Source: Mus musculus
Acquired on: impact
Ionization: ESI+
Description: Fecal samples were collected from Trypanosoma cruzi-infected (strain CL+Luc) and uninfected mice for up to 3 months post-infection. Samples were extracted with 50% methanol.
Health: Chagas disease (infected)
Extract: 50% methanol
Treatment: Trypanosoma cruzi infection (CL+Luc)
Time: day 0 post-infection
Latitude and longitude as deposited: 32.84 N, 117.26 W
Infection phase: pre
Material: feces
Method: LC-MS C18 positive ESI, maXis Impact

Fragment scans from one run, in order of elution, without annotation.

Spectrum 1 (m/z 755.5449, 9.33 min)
<peaks>
87.0493 = 164
99.0866 = 360
108.0916 = 214
115.0812 = 303
117.0956 = 999
133.0900 = 298
157.1255 = 319
175.1370 = 801
215.1487 = 238
233.1790 = 513
291.2222 = 137
313.2015 = 204
331.2116 = 195
389.2510 = 448
409.2696 = 134
438.2898 = 236
447.2943 = 628
467.3095 = 132
496.3320 = 216
505.3333 = 619
506.3372 = 194
525.3502 = 182
563.3754 = 262
621.4197 = 462
679.4588 = 412
737.5048 = 321
752.1490 = 171
752.4852 = 179
</peaks>

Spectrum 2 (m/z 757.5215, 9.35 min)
<peaks>
87.0483 = 38
99.0851 = 61
108.0916 = 42
115.0801 = 44
117.0959 = 177
133.0904 = 52
157.1087 = 45
157.1264 = 96
175.1375 = 153
186.1274 = 64
215.1489 = 49
233.1786 = 86
291.2198 = 38
331.2090 = 39
389.2523 = 129
409.2700 = 37
438.2911 = 46
447.2928 = 146
448.2948 = 38
496.3325 = 56
505.3347 = 131
525.3545 = 44
563.3768 = 132
621.4147 = 105
679.4590 = 99
680.4633 = 39
737.5029 = 89
757.5187 = 999
</peaks>

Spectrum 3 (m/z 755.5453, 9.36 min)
<peaks>
87.0503 = 196
99.0850 = 307
108.0916 = 166
115.0801 = 229
117.0956 = 999
133.0909 = 184
157.1085 = 245
157.1260 = 310
175.1367 = 837
186.1288 = 232
233.1784 = 429
291.2193 = 131
331.2102 = 161
371.2386 = 168
389.2531 = 497
438.2950 = 150
447.2942 = 629
448.2978 = 250
467.3133 = 205
505.3354 = 571
506.3398 = 187
563.3754 = 488
564.3791 = 132
621.4163 = 409
679.4586 = 365
680.4665 = 151
737.4996 = 262
752.1530 = 149
</peaks>

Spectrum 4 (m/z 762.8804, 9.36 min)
<peaks>
87.0500 = 439
99.0857 = 597
115.0811 = 531
117.0961 = 974
157.1073 = 370
157.1261 = 617
175.1363 = 999
233.1770 = 721
313.2014 = 367
380.2485 = 414
389.2542 = 570
409.2674 = 568
438.2899 = 725
438.7891 = 387
447.2940 = 921
467.3134 = 614
496.3323 = 560
496.8349 = 378
505.3378 = 962
525.3519 = 536
554.3752 = 387
563.3788 = 576
583.3958 = 441
621.4183 = 656
679.4611 = 769
737.4999 = 720
759.0265 = 495
759.5266 = 557
</peaks>

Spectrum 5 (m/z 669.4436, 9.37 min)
<peaks>
87.0486 = 150
89.0647 = 96
99.0862 = 72
115.0804 = 75
117.0948 = 170
133.0893 = 68
157.1049 = 53
175.1374 = 137
177.1150 = 65
233.1818 = 57
313.1984 = 80
371.2417 = 58
382.2266 = 53
389.2509 = 117
425.2701 = 53
429.2852 = 54
433.2744 = 66
440.2691 = 73
447.2891 = 106
475.3050 = 58
491.3189 = 55
505.3328 = 157
563.3818 = 72
621.4200 = 100
625.3825 = 69
666.0836 = 51
666.4362 = 59
669.4408 = 999
</peaks>

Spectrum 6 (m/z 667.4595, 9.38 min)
<peaks>
87.0493 = 699
89.0650 = 315
117.0953 = 999
133.0885 = 400
157.1093 = 271
157.1256 = 294
175.1365 = 568
233.1785 = 566
331.2133 = 462
389.2518 = 502
393.2114 = 294
411.2495 = 260
418.2490 = 230
419.2583 = 259
447.2932 = 535
448.2979 = 447
451.2547 = 286
505.3328 = 599
527.3350 = 225
563.3773 = 446
621.4132 = 441
622.4241 = 244
625.3719 = 259
663.7687 = 262
664.1002 = 722
664.4377 = 316
664.7709 = 235
665.4454 = 292
</peaks>

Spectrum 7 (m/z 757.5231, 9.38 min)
<peaks>
99.0843 = 49
115.0806 = 38
117.0959 = 199
157.1077 = 56
157.1258 = 67
175.1367 = 142
186.1273 = 49
215.1480 = 55
233.1781 = 65
313.2008 = 58
331.2104 = 40
371.2412 = 44
389.2511 = 109
409.2670 = 53
429.2859 = 35
438.2915 = 66
447.2946 = 133
448.2946 = 36
467.3128 = 50
496.3313 = 49
505.3351 = 162
554.3731 = 45
563.3771 = 111
621.4185 = 125
679.4582 = 108
737.5023 = 111
738.5043 = 36
757.5195 = 999
</peaks>

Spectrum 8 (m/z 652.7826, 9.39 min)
<peaks>
87.0504 = 383
115.0801 = 903
117.0957 = 867
133.0891 = 843
151.0885 = 371
157.1242 = 592
175.1363 = 826
177.1166 = 386
233.1787 = 618
313.1980 = 556
319.1748 = 379
363.2026 = 374
389.2518 = 726
433.2803 = 364
447.2860 = 736
454.2824 = 359
505.3350 = 721
534.3458 = 439
549.3603 = 417
563.3837 = 620
595.3632 = 417
607.4010 = 371
621.4200 = 697
639.3845 = 465
649.4288 = 999
649.7632 = 721
650.0942 = 434
650.4250 = 381
</peaks>

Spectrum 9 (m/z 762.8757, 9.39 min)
<peaks>
87.0501 = 278
99.0854 = 411
115.0800 = 407
117.0958 = 999
157.1263 = 428
175.1366 = 935
186.1278 = 359
233.1770 = 470
313.2010 = 326
389.2525 = 475
409.2702 = 544
438.2897 = 583
447.2948 = 608
467.3102 = 743
467.8130 = 377
496.3317 = 536
496.8337 = 384
505.3345 = 606
525.3514 = 353
525.8529 = 308
554.3719 = 439
563.3791 = 517
612.4159 = 289
621.4156 = 514
679.4603 = 577
737.5004 = 526
759.0225 = 425
759.5245 = 439
</peaks>

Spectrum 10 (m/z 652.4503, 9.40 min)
<peaks>
87.0500 = 214
89.0662 = 277
99.0858 = 317
115.0804 = 229
117.0956 = 999
133.0904 = 427
157.1261 = 318
175.1383 = 580
177.1180 = 218
233.1761 = 308
349.1838 = 366
371.2415 = 273
389.2495 = 772
407.2288 = 243
429.2886 = 221
447.2928 = 759
491.3229 = 330
505.3270 = 514
563.3750 = 454
581.3563 = 312
607.4003 = 295
621.4196 = 352
639.3890 = 233
648.9415 = 614
649.0952 = 661
649.1913 = 405
649.4276 = 422
649.7673 = 487
</peaks>

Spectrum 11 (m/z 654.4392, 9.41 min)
<peaks>
87.0497 = 37
99.0869 = 90
115.0808 = 61
117.0959 = 107
133.0893 = 60
157.1262 = 77
175.1367 = 97
186.1284 = 37
233.1777 = 48
313.2025 = 41
331.2030 = 49
349.1862 = 44
380.2468 = 39
389.2459 = 103
396.2454 = 38
407.2274 = 59
418.2586 = 51
447.2935 = 172
476.2971 = 39
491.3175 = 43
505.3329 = 102
506.3368 = 38
534.3380 = 38
563.3752 = 90
621.4164 = 74
622.4198 = 41
639.3855 = 45
654.4354 = 999
</peaks>

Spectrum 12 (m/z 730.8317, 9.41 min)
<peaks>
87.0497 = 447
99.0864 = 418
115.0793 = 311
117.0964 = 999
133.0906 = 882
157.1268 = 408
175.1358 = 614
186.1324 = 225
233.1785 = 298
291.2223 = 214
349.1873 = 263
389.2509 = 211
403.2408 = 211
405.2438 = 211
447.2851 = 342
449.2785 = 262
521.3328 = 215
565.3542 = 222
579.3710 = 242
609.3855 = 225
695.4577 = 237
725.4676 = 281
727.1386 = 206
727.4816 = 571
727.8066 = 310
727.9857 = 299
728.4959 = 390
729.0056 = 466
</peaks>

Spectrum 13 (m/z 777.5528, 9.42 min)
<peaks>
87.0489 = 360
99.0854 = 706
108.0911 = 399
117.0964 = 999
157.1268 = 419
175.1375 = 823
186.1282 = 547
233.1784 = 547
389.2531 = 525
402.2602 = 513
409.2709 = 769
433.2752 = 683
438.2896 = 665
447.2966 = 639
460.3019 = 695
467.3103 = 579
489.3217 = 505
491.3220 = 430
496.3316 = 500
505.3349 = 448
518.3424 = 547
525.3495 = 383
547.3676 = 463
549.3613 = 467
563.3727 = 645
621.4188 = 467
679.4581 = 433
737.4976 = 414
</peaks>

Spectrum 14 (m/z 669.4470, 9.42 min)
<peaks>
87.0492 = 127
115.0824 = 57
117.0971 = 163
133.0909 = 83
157.1085 = 63
157.1239 = 66
175.1364 = 139
177.1185 = 47
233.1791 = 93
313.2014 = 67
331.2121 = 95
389.2501 = 181
393.2100 = 83
411.2486 = 71
417.2579 = 49
433.2763 = 48
440.2663 = 52
446.2871 = 54
447.2961 = 168
505.3372 = 161
556.3503 = 52
556.8580 = 56
563.3726 = 98
621.4213 = 110
625.3807 = 78
669.4445 = 999
</peaks>

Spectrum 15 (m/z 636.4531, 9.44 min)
<peaks>
87.0499 = 514
89.0654 = 308
115.0803 = 535
117.0960 = 999
133.0908 = 326
157.1271 = 384
175.1354 = 556
177.1184 = 362
233.1790 = 405
305.1609 = 300
313.2019 = 298
389.2505 = 929
396.2432 = 375
409.2750 = 290
433.2822 = 404
447.2975 = 813
483.3082 = 298
490.3109 = 284
496.3311 = 388
505.3363 = 668
512.3199 = 290
541.3553 = 261
563.3759 = 619
621.4185 = 576
633.4303 = 362
634.0798 = 525
634.4171 = 665
634.7565 = 824
</peaks>

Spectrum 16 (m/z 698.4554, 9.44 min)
<peaks>
87.0494 = 155
89.0648 = 56
99.0850 = 92
115.0813 = 80
117.0959 = 137
133.0889 = 92
157.1268 = 61
175.1361 = 103
177.1155 = 62
186.1290 = 37
203.1316 = 46
374.2355 = 36
389.2523 = 36
417.2603 = 39
475.2994 = 34
551.3401 = 37
563.3802 = 39
565.3574 = 33
637.4158 = 34
639.4127 = 39
651.4307 = 35
667.4333 = 41
675.4516 = 63
695.9677 = 197
696.2121 = 267
696.4742 = 151
696.7216 = 181
698.4534 = 999
</peaks>

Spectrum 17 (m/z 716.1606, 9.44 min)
<peaks>
87.0491 = 405
89.0656 = 514
99.0857 = 660
115.0791 = 487
117.0952 = 959
133.0915 = 799
144.0819 = 260
175.1373 = 999
177.1162 = 506
233.1796 = 450
305.1644 = 258
361.2226 = 289
393.2121 = 356
421.2407 = 322
505.3358 = 343
521.3334 = 300
551.3431 = 277
621.4103 = 260
637.4183 = 348
651.4324 = 275
664.4204 = 252
681.4376 = 288
683.4177 = 258
695.4519 = 285
696.4599 = 269
712.8013 = 385
713.1311 = 469
713.4790 = 458
</peaks>

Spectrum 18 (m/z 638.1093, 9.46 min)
<peaks>
99.0854 = 312
117.0962 = 612
133.0896 = 259
157.1085 = 365
157.1275 = 222
173.0983 = 231
175.1380 = 449
233.1787 = 307
305.1578 = 248
313.2006 = 208
331.2114 = 244
363.1978 = 217
380.2462 = 284
389.2520 = 497
409.2662 = 229
438.2973 = 237
447.2961 = 999
467.3074 = 210
487.3314 = 249
496.3300 = 200
505.3402 = 571
541.3537 = 276
563.3783 = 273
621.4190 = 397
634.7529 = 679
635.0842 = 243
635.4176 = 309
635.9086 = 209
</peaks>

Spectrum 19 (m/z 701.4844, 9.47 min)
<peaks>
87.0500 = 109
99.0853 = 131
115.0806 = 83
117.0968 = 198
133.0899 = 158
157.1263 = 108
166.0959 = 51
175.1368 = 146
177.1150 = 78
233.1785 = 91
367.2281 = 54
371.2407 = 62
389.2584 = 55
405.2520 = 88
417.2551 = 59
447.2944 = 73
449.2722 = 60
565.3588 = 60
593.3869 = 62
653.4070 = 61
695.4402 = 61
698.1295 = 79
698.4540 = 999
698.7958 = 73
698.9538 = 761
699.1357 = 59
699.4569 = 419
699.9556 = 140
</peaks>

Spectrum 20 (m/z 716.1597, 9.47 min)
<peaks>
87.0497 = 343
89.0652 = 352
99.0845 = 363
115.0805 = 379
117.0959 = 999
133.0893 = 546
157.1240 = 340
175.1368 = 928
177.1154 = 440
210.1188 = 238
217.1297 = 227
233.1783 = 262
331.2097 = 262
349.1867 = 261
389.2450 = 275
447.2949 = 593
463.2942 = 255
505.3377 = 498
535.3447 = 224
563.3751 = 304
607.4014 = 240
621.4208 = 267
651.4312 = 304
711.4490 = 248
712.4559 = 545
712.8033 = 449
713.1296 = 525
713.4816 = 278
</peaks>

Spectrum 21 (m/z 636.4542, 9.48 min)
<peaks>
87.0488 = 281
99.0851 = 161
115.0796 = 230
117.0959 = 631
133.0893 = 248
157.1072 = 162
157.1275 = 243
175.1368 = 315
233.1783 = 194
305.1599 = 200
313.1992 = 224
363.2021 = 187
380.2478 = 272
389.2513 = 369
438.2948 = 167
447.2935 = 487
448.2968 = 160
468.3087 = 148
479.2772 = 157
483.3061 = 145
505.3357 = 328
506.3415 = 157
512.3340 = 144
563.3771 = 386
621.4178 = 314
634.0787 = 877
634.4140 = 999
634.7512 = 594
</peaks>

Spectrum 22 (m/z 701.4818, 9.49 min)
<peaks>
89.0652 = 109
99.0855 = 121
115.0807 = 117
117.0964 = 268
133.0906 = 185
144.0811 = 74
175.1362 = 250
233.1785 = 165
389.2494 = 116
419.2631 = 80
447.2896 = 128
505.3332 = 78
535.3542 = 82
549.3574 = 87
563.3724 = 96
565.3538 = 78
621.4178 = 77
665.4321 = 77
679.4559 = 113
685.2130 = 74
697.4439 = 83
698.1211 = 77
698.4014 = 94
698.4533 = 999
698.7943 = 76
698.9539 = 732
699.4518 = 407
699.9584 = 152
</peaks>

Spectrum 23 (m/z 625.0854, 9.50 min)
<peaks>
89.0650 = 42
117.0959 = 168
133.0909 = 48
151.0927 = 40
175.1352 = 81
186.1262 = 40
233.1812 = 50
313.1984 = 70
377.2182 = 42
389.2516 = 105
409.2679 = 42
429.2844 = 56
433.2719 = 58
435.2616 = 57
438.2903 = 54
447.2935 = 158
448.2965 = 41
461.2968 = 42
490.3157 = 57
493.2965 = 52
505.3366 = 102
519.3392 = 55
563.3758 = 70
621.4225 = 89
622.0305 = 177
622.4211 = 53
623.0377 = 45
625.0842 = 999
</peaks>

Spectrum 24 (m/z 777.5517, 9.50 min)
<peaks>
87.0490 = 230
99.0855 = 338
115.0794 = 501
117.0962 = 999
133.0910 = 244
157.1266 = 470
175.1372 = 734
177.1171 = 238
186.1282 = 270
233.1778 = 382
389.2537 = 390
402.2624 = 240
409.2702 = 240
431.2830 = 282
433.2757 = 293
438.2913 = 277
447.2945 = 339
460.3061 = 365
467.3134 = 315
489.3224 = 226
491.3193 = 249
505.3342 = 433
518.3463 = 351
518.8448 = 227
563.3769 = 320
621.4194 = 342
679.4610 = 272
737.4966 = 330
</peaks>

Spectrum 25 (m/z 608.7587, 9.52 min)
<peaks>
87.0489 = 406
117.0948 = 655
157.1270 = 409
175.1369 = 951
186.1283 = 561
233.1802 = 390
313.2023 = 665
331.2139 = 510
371.2473 = 532
381.2425 = 334
389.2541 = 999
391.2278 = 425
402.2613 = 315
429.2870 = 430
439.2757 = 406
447.2948 = 994
449.2771 = 636
468.2973 = 323
505.3329 = 561
507.3150 = 430
526.8395 = 334
555.3589 = 374
563.3771 = 523
564.3824 = 337
565.3588 = 579
605.4108 = 393
605.7328 = 350
606.3959 = 315
</peaks>

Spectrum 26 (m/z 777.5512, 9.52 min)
<peaks>
87.0508 = 220
99.0855 = 353
108.0901 = 236
115.0798 = 307
117.0956 = 999
157.1245 = 365
175.1367 = 666
186.1294 = 249
233.1770 = 427
375.2348 = 285
389.2548 = 279
402.2635 = 275
409.2693 = 250
431.2808 = 257
438.2908 = 218
447.2941 = 368
460.3033 = 214
467.3146 = 236
489.3274 = 238
505.3360 = 364
518.3445 = 236
547.3664 = 321
563.3766 = 377
607.4009 = 206
621.4208 = 308
679.4583 = 362
723.4917 = 205
737.5027 = 296
</peaks>

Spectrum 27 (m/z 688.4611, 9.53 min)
<peaks>
87.0498 = 49
89.0658 = 49
99.0859 = 77
115.0800 = 61
117.0961 = 104
133.0909 = 93
151.0917 = 44
157.1258 = 60
175.1374 = 129
177.1156 = 49
233.1799 = 52
389.2528 = 64
419.2646 = 75
433.2804 = 55
447.2908 = 61
468.3040 = 38
477.3029 = 41
498.3115 = 42
505.3360 = 100
535.3452 = 43
621.4191 = 56
679.4611 = 40
684.9594 = 143
685.2105 = 218
685.4629 = 276
685.7123 = 123
685.9635 = 77
688.4568 = 999
</peaks>

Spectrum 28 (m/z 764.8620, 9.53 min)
<peaks>
117.0963 = 261
157.1266 = 102
175.1365 = 185
186.1279 = 107
233.1785 = 129
380.2478 = 153
389.2528 = 153
409.2701 = 239
409.7728 = 84
438.2907 = 237
438.7926 = 129
447.2936 = 226
467.3115 = 254
467.8138 = 143
496.3336 = 222
496.8339 = 138
505.3360 = 162
525.3520 = 194
525.8525 = 125
554.3745 = 136
554.8740 = 105
563.3765 = 158
583.3945 = 113
612.4168 = 86
621.4186 = 150
679.4620 = 168
737.5026 = 183
764.8636 = 999
</peaks>

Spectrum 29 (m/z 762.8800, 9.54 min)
<peaks>
87.0501 = 275
99.0854 = 375
115.0805 = 429
117.0956 = 999
157.1088 = 225
157.1261 = 459
175.1379 = 756
186.1282 = 334
233.1790 = 556
380.2501 = 380
389.2529 = 480
409.2679 = 611
409.7698 = 255
438.2905 = 642
447.2943 = 733
467.3123 = 906
467.8134 = 300
496.3318 = 514
496.8358 = 263
505.3349 = 583
525.3535 = 509
554.3768 = 437
563.3789 = 576
612.4189 = 278
621.4210 = 589
679.4622 = 557
680.4656 = 227
737.5063 = 626
</peaks>

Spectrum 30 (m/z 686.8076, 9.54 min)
<peaks>
87.0500 = 138
99.0863 = 138
115.0796 = 162
117.0963 = 524
133.0898 = 284
157.1266 = 288
175.1366 = 371
177.1155 = 144
233.1781 = 225
313.1991 = 141
331.2099 = 133
371.2389 = 153
389.2520 = 274
393.2115 = 138
433.2835 = 133
447.2963 = 393
451.2551 = 129
460.3032 = 129
505.3368 = 289
563.3761 = 270
621.4136 = 234
679.4566 = 252
683.1135 = 217
683.4457 = 439
683.7844 = 312
684.1215 = 228
684.9600 = 751
685.2118 = 999
</peaks>

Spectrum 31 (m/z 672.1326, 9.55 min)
<peaks>
87.0500 = 309
99.0857 = 567
115.0795 = 331
117.0954 = 999
133.0899 = 525
157.1250 = 402
175.1373 = 666
177.1172 = 332
233.1770 = 370
313.2006 = 270
331.2083 = 265
359.2262 = 239
377.2162 = 222
389.2523 = 425
391.2369 = 228
447.2979 = 314
477.3042 = 234
505.3285 = 391
549.3674 = 250
563.3749 = 295
593.3918 = 229
621.4219 = 285
653.4139 = 247
668.7753 = 420
669.1125 = 440
669.4378 = 759
669.9393 = 722
670.4377 = 379
</peaks>

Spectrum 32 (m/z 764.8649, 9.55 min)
<peaks>
99.0860 = 127
117.0960 = 245
157.1257 = 102
175.1381 = 234
186.1279 = 134
233.1794 = 116
380.2473 = 152
389.2530 = 169
409.2694 = 227
438.2902 = 288
438.7925 = 143
447.2948 = 200
467.3121 = 288
467.8146 = 134
496.3324 = 267
496.8362 = 137
505.3364 = 158
525.3547 = 213
525.8574 = 112
554.3741 = 142
554.8764 = 107
563.3798 = 152
621.4198 = 156
679.4603 = 145
680.4660 = 109
737.5039 = 178
738.5108 = 93
764.8649 = 999
</peaks>

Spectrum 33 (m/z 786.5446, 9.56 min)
<peaks>
87.0507 = 25
99.0858 = 36
115.0808 = 36
117.0960 = 80
157.1066 = 35
157.1283 = 33
175.1376 = 54
186.1283 = 44
233.1780 = 33
313.1982 = 23
331.2127 = 26
389.2542 = 80
447.2957 = 78
448.3010 = 27
503.3225 = 23
505.3361 = 83
506.3404 = 27
563.3796 = 74
564.3801 = 26
621.4205 = 69
622.4219 = 21
679.4630 = 57
737.5039 = 56
764.1929 = 36
764.5336 = 42
764.8656 = 42
783.5419 = 22
786.5428 = 999
</peaks>

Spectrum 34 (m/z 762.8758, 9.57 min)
<peaks>
99.0857 = 601
108.0913 = 341
115.0801 = 387
117.0960 = 999
157.1077 = 309
157.1265 = 480
175.1371 = 786
186.1277 = 368
233.1787 = 551
380.2494 = 564
389.2532 = 665
409.2711 = 770
409.7718 = 360
438.2909 = 698
447.2950 = 881
467.3117 = 810
467.8127 = 399
496.3326 = 639
505.3344 = 781
525.3536 = 779
525.8560 = 292
554.3727 = 524
563.3789 = 783
583.3946 = 344
621.4199 = 680
679.4625 = 844
737.4984 = 848
738.5052 = 344
</peaks>

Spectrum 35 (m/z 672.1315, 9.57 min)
<peaks>
89.0639 = 242
99.0836 = 230
117.0957 = 999
133.0924 = 263
157.1243 = 330
175.1374 = 549
233.1768 = 347
313.1994 = 225
349.1865 = 368
371.2417 = 270
389.2543 = 486
407.2264 = 225
409.2716 = 230
419.2620 = 279
447.2952 = 758
476.2981 = 308
505.3363 = 569
534.3420 = 258
563.3798 = 414
581.3625 = 298
607.4121 = 241
621.4141 = 469
639.3963 = 279
668.7734 = 422
669.1005 = 305
669.4357 = 768
669.9315 = 380
670.4337 = 440
</peaks>

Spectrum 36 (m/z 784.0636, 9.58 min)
<peaks>
87.0502 = 143
99.0856 = 209
108.0901 = 142
117.0962 = 607
157.1078 = 200
157.1271 = 199
175.1355 = 552
186.1281 = 218
215.1511 = 156
233.1779 = 271
371.2445 = 142
389.2530 = 425
447.2965 = 477
505.3351 = 428
563.3776 = 383
564.3817 = 160
621.4196 = 316
679.4634 = 327
737.5044 = 276
764.1924 = 289
764.5323 = 344
764.8597 = 263
780.2065 = 251
780.8480 = 838
781.1890 = 999
781.5207 = 822
781.8494 = 371
782.1867 = 167
</peaks>

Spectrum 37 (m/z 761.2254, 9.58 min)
<peaks>
99.0852 = 429
115.0806 = 348
117.0957 = 999
157.1265 = 404
175.1384 = 868
186.1276 = 349
233.1787 = 533
351.2290 = 283
380.2496 = 515
389.2520 = 646
409.2698 = 797
438.2921 = 873
438.7922 = 429
447.2964 = 812
467.3116 = 875
467.8133 = 361
496.3344 = 865
496.8338 = 464
505.3353 = 586
525.3525 = 595
525.8547 = 428
554.3754 = 536
554.8741 = 303
563.3777 = 514
583.3967 = 384
621.4209 = 515
679.4603 = 486
737.5009 = 753
</peaks>

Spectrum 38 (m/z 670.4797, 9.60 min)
<peaks>
87.0501 = 155
99.0852 = 155
115.0809 = 196
117.0958 = 512
133.0901 = 296
157.1263 = 245
175.1382 = 324
177.1152 = 111
233.1781 = 180
313.1999 = 138
331.2101 = 146
349.1822 = 198
389.2524 = 295
407.2274 = 121
418.2561 = 118
447.2876 = 408
465.2719 = 122
505.3350 = 259
534.3419 = 112
563.3801 = 317
581.3521 = 118
621.4156 = 235
639.3919 = 214
644.4302 = 121
653.4042 = 112
668.1061 = 929
668.4387 = 999
668.7756 = 542
</peaks>

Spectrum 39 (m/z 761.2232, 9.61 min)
<peaks>
99.0853 = 343
117.0953 = 795
157.1261 = 345
175.1373 = 813
186.1287 = 348
233.1776 = 456
351.2261 = 349
371.2434 = 332
380.2491 = 562
389.2534 = 554
409.2691 = 823
438.2906 = 842
438.7895 = 364
447.2937 = 764
467.3120 = 999
467.8123 = 393
496.3322 = 810
496.8369 = 489
505.3356 = 527
525.3549 = 578
525.8566 = 343
554.3752 = 613
563.3762 = 694
583.3953 = 401
621.4201 = 595
679.4628 = 541
737.4995 = 870
738.5062 = 337
</peaks>

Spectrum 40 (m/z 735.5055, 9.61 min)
<peaks>
87.0501 = 472
89.0656 = 307
99.0858 = 370
115.0803 = 644
117.0958 = 998
133.0909 = 655
144.0822 = 331
157.1245 = 494
175.1366 = 945
177.1190 = 575
233.1785 = 691
439.2718 = 299
447.2955 = 352
463.2943 = 347
523.3061 = 247
563.3760 = 255
595.3644 = 246
637.4156 = 274
695.4579 = 267
697.4311 = 252
731.8083 = 404
732.1433 = 488
732.4875 = 999
732.7399 = 775
732.8157 = 368
732.9894 = 523
733.2382 = 417
733.4860 = 401
</peaks>

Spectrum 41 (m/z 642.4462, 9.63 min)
<peaks>
89.0648 = 291
99.0855 = 337
115.0812 = 404
117.0960 = 999
133.0914 = 346
157.1278 = 790
175.1352 = 477
177.1200 = 324
233.1774 = 605
313.2039 = 330
331.2106 = 260
371.2453 = 265
389.2518 = 281
438.2939 = 318
447.2949 = 655
461.2913 = 243
505.3385 = 501
519.3337 = 263
551.3414 = 342
563.3765 = 396
609.3770 = 360
621.4216 = 493
638.9178 = 414
639.1652 = 886
639.4176 = 999
639.7640 = 390
640.4102 = 858
640.9160 = 601
</peaks>

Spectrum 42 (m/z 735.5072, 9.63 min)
<peaks>
87.0496 = 240
89.0657 = 250
99.0857 = 461
115.0806 = 312
117.0962 = 999
133.0918 = 273
157.1270 = 618
175.1372 = 566
177.1175 = 256
233.1756 = 295
371.2383 = 197
374.2311 = 171
419.2645 = 202
433.2766 = 173
447.2942 = 254
549.3647 = 198
563.3749 = 261
607.4055 = 199
651.4346 = 181
713.4464 = 196
731.8130 = 310
732.1529 = 504
732.4893 = 889
732.7438 = 415
732.8257 = 280
732.9922 = 394
733.2526 = 291
733.4854 = 220
</peaks>

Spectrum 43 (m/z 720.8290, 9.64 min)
<peaks>
87.0498 = 496
115.0802 = 325
117.0957 = 999
133.0910 = 716
144.0829 = 211
157.1261 = 361
175.1378 = 853
177.1173 = 459
233.1783 = 489
361.2278 = 245
391.2348 = 258
405.2459 = 266
419.2624 = 248
425.2667 = 214
447.2850 = 285
449.2809 = 210
463.2881 = 235
477.3037 = 240
505.3292 = 212
667.4362 = 211
681.4488 = 283
695.4518 = 240
717.4758 = 609
717.8060 = 413
717.9809 = 278
718.1450 = 361
718.2293 = 255
718.4824 = 485
</peaks>

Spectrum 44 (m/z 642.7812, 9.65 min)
<peaks>
89.0644 = 290
99.0854 = 333
117.0963 = 999
133.0888 = 442
157.1266 = 654
175.1370 = 761
233.1786 = 375
313.1998 = 359
371.2453 = 295
374.7350 = 265
377.2162 = 324
389.2530 = 817
391.2389 = 264
403.2503 = 387
410.2592 = 265
435.2602 = 285
447.2926 = 923
461.2886 = 280
493.2976 = 533
505.3362 = 713
551.3422 = 387
563.3772 = 692
609.3873 = 363
621.4220 = 560
635.4184 = 260
639.4183 = 609
640.4141 = 592
640.9146 = 568
</peaks>

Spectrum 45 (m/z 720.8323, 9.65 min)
<peaks>
87.0498 = 627
89.0652 = 224
99.0851 = 508
115.0801 = 494
117.0959 = 999
133.0893 = 564
157.1275 = 370
175.1372 = 905
177.1164 = 534
233.1788 = 300
377.2191 = 302
389.2476 = 299
425.2655 = 252
432.2724 = 378
505.3347 = 311
535.3434 = 345
563.3762 = 261
623.4062 = 234
637.4131 = 230
667.4320 = 271
697.4387 = 248
709.4781 = 229
717.1414 = 323
717.4752 = 519
717.8081 = 380
718.1385 = 350
718.2339 = 314
718.4854 = 332
</peaks>

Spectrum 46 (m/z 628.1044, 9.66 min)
<peaks>
81.0379 = 180
99.0860 = 283
115.0787 = 215
117.0942 = 487
133.0903 = 268
157.1272 = 229
175.1351 = 487
233.1790 = 226
313.2007 = 194
381.2354 = 223
389.2546 = 391
391.2284 = 183
409.2657 = 221
433.2783 = 204
439.2792 = 216
447.2932 = 353
449.2725 = 272
468.3000 = 206
491.3179 = 214
505.3351 = 382
526.3488 = 178
535.3422 = 196
563.3695 = 364
579.3661 = 207
621.4158 = 266
623.4077 = 296
624.7460 = 235
626.4255 = 999
</peaks>

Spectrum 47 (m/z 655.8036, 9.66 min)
<peaks>
89.0664 = 73
115.0779 = 90
117.0958 = 212
133.0905 = 79
175.1368 = 227
305.1596 = 99
313.2061 = 74
331.2158 = 81
363.2090 = 92
380.2534 = 75
389.2549 = 215
396.2428 = 106
421.2458 = 94
425.2629 = 110
429.2885 = 77
447.2949 = 277
454.2815 = 101
483.3048 = 96
503.3194 = 87
505.3346 = 225
512.3265 = 79
537.3289 = 113
563.3752 = 155
621.4231 = 171
629.7714 = 78
653.4260 = 999
653.7634 = 888
654.0986 = 542
</peaks>

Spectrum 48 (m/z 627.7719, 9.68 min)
<peaks>
115.0798 = 360
117.0957 = 845
133.0925 = 458
157.1260 = 506
175.1369 = 683
177.1174 = 430
233.1769 = 374
313.2016 = 324
333.1909 = 352
389.2550 = 882
391.2328 = 520
439.2801 = 430
447.2931 = 999
449.2700 = 383
491.3244 = 327
505.3389 = 785
507.3154 = 332
526.3439 = 316
563.3742 = 760
565.3615 = 356
607.3970 = 349
621.4175 = 518
623.3943 = 414
624.4056 = 582
624.7494 = 359
</peaks>

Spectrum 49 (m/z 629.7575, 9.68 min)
<peaks>
115.0793 = 39
117.0963 = 111
133.0903 = 56
157.1260 = 42
175.1369 = 72
233.1763 = 36
313.2009 = 51
389.2541 = 96
391.2318 = 37
439.2830 = 54
447.2930 = 133
448.2970 = 36
449.2732 = 43
468.3000 = 44
505.3371 = 93
506.3448 = 43
507.3099 = 40
563.3752 = 65
565.3604 = 46
621.4203 = 69
626.4250 = 88
626.6706 = 134
626.9244 = 134
627.1801 = 50
627.4275 = 39
627.9064 = 92
628.1612 = 75
629.7579 = 999
</peaks>

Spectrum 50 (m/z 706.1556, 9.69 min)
<peaks>
87.0487 = 383
99.0869 = 959
108.0912 = 425
115.0798 = 548
117.0949 = 906
133.0890 = 930
151.0891 = 382
157.1250 = 697
175.1371 = 999
177.1177 = 512
233.1780 = 573
389.2476 = 475
391.2303 = 352
405.2451 = 433
447.2925 = 447
454.2847 = 437
463.2907 = 358
477.3002 = 624
505.3344 = 530
535.3469 = 411
563.3721 = 445
621.4174 = 365
679.4565 = 385
695.4518 = 406
702.4656 = 418
702.8052 = 910
703.1376 = 703
703.4633 = 679
</peaks>

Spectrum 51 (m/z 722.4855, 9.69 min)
<peaks>
87.0502 = 71
89.0665 = 35
99.0850 = 43
115.0792 = 53
117.0959 = 119
133.0895 = 54
157.1276 = 69
175.1359 = 95
177.1186 = 45
233.1805 = 47
313.2004 = 32
331.2086 = 38
375.2368 = 33
389.2538 = 63
404.2373 = 37
419.2653 = 34
433.2740 = 39
437.2412 = 37
447.2922 = 75
491.3106 = 34
505.3365 = 67
520.3229 = 49
549.3542 = 37
563.3752 = 76
621.4175 = 57
679.4606 = 56
709.4633 = 35
722.4805 = 999
</peaks>
